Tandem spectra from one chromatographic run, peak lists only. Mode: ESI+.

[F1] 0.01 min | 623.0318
# Peak m/z|norm. int.
540.007|100
623.031|92
477.990|38
558.017|29
393.971|25
475.993|23
455.985|22
413.977|16
415.969|15
541.010|14
331.950|12
351.957|10
289.942|6
353.954|6
457.981|6
287.950|6
395.969|6
416.960|5
125.994|5
291.937|5
478.986|4
559.013|4

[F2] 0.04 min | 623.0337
# Peak m/z|norm. int.
540.006|100
623.034|93
477.991|39
558.018|32
475.995|26
393.970|23
455.988|22
413.978|18
415.972|17
331.954|14
541.009|12
351.960|10
289.944|7
457.984|7
478.986|6
287.944|6
373.961|5
333.949|5
353.953|5
329.959|5
125.995|5
395.967|5

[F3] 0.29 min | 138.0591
# Peak m/z|norm. int.
138.057|100
119.042|72
110.039|45
103.059|31
119.025|28
121.070|22
121.045|13
104.066|12
110.006|11
98.026|9
98.074|9
96.048|8
136.088|8
111.045|8
102.037|7
97.060|7
95.071|7
108.968|7
106.021|6

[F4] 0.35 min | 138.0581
# Peak m/z|norm. int.
119.042|100
110.040|88
121.068|23
103.062|22
111.041|11
121.047|7
120.046|6
102.049|6
95.069|6
109.061|5
121.015|5
122.078|5
118.048|4

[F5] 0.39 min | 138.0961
# Peak m/z|norm. int.
103.061|100
110.041|50
121.072|40
119.038|38
122.074|8
104.067|6
95.058|5
107.055|4
104.057|4
120.028|4
102.051|4
122.059|3
104.039|3
95.098|3
120.062|3

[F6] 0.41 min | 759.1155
# Peak m/z|norm. int.
622.029|100
121.070|46
623.034|21
140.085|10
138.096|6
621.914|6
540.005|5
624.028|3
539.961|3
113.097|3
300.064|2
139.096|2
210.056|2
571.990|2
169.990|2
122.072|2

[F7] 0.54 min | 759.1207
# Peak m/z|norm. int.
622.031|100
121.068|49
623.036|13
539.993|9
138.102|6
159.033|6
621.913|6
140.075|5
280.109|5
299.059|5
541.009|5
122.064|4
473.161|4
139.111|4
621.726|4
319.201|3
420.099|3
359.020|3
365.059|3
558.002|3
416.976|3
665.101|3

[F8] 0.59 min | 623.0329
# Peak m/z|norm. int.
540.007|100
623.031|94
477.988|40
558.017|29
475.992|27
393.970|23
455.989|23
413.975|16
415.972|14
331.958|13
541.009|11
351.958|10
289.944|9
457.985|8
353.960|5
373.960|5
333.948|5
287.949|4
478.972|4
329.957|4
559.026|4
267.948|4

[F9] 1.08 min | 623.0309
# Peak m/z|norm. int.
540.005|100
623.030|91
477.988|42
558.018|35
475.993|29
393.969|28
455.987|20
413.978|16
415.969|15
331.956|13
351.958|11
541.011|10
289.945|8
457.981|7
287.948|6
353.954|6
291.940|5
478.986|5
395.967|5
373.965|5
329.961|5
333.951|5

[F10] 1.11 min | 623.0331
# Peak m/z|norm. int.
540.007|100
623.029|97
477.988|42
558.016|38
475.994|31
393.971|25
455.987|22
331.955|19
413.977|18
541.011|14
415.971|14
351.961|11
457.981|9
289.945|7
287.950|6
333.949|6
478.979|6
373.961|5
125.996|5
395.967|5
353.960|5
349.966|5

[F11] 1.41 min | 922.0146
# Peak m/z|norm. int.
922.020|100
644.020|9
277.932|6
441.148|5
301.136|5

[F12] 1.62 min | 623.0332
# Peak m/z|norm. int.
540.007|100
623.032|89
558.018|39
477.988|36
475.994|25
393.971|24
455.989|22
413.978|15
415.971|15
331.952|12
541.010|11
457.978|8
351.958|7
289.944|7
290.927|7
353.953|6
478.969|5
333.951|5
478.993|5
395.975|4
269.939|4
329.962|4

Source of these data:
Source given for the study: animalia
MS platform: maXis
Preparation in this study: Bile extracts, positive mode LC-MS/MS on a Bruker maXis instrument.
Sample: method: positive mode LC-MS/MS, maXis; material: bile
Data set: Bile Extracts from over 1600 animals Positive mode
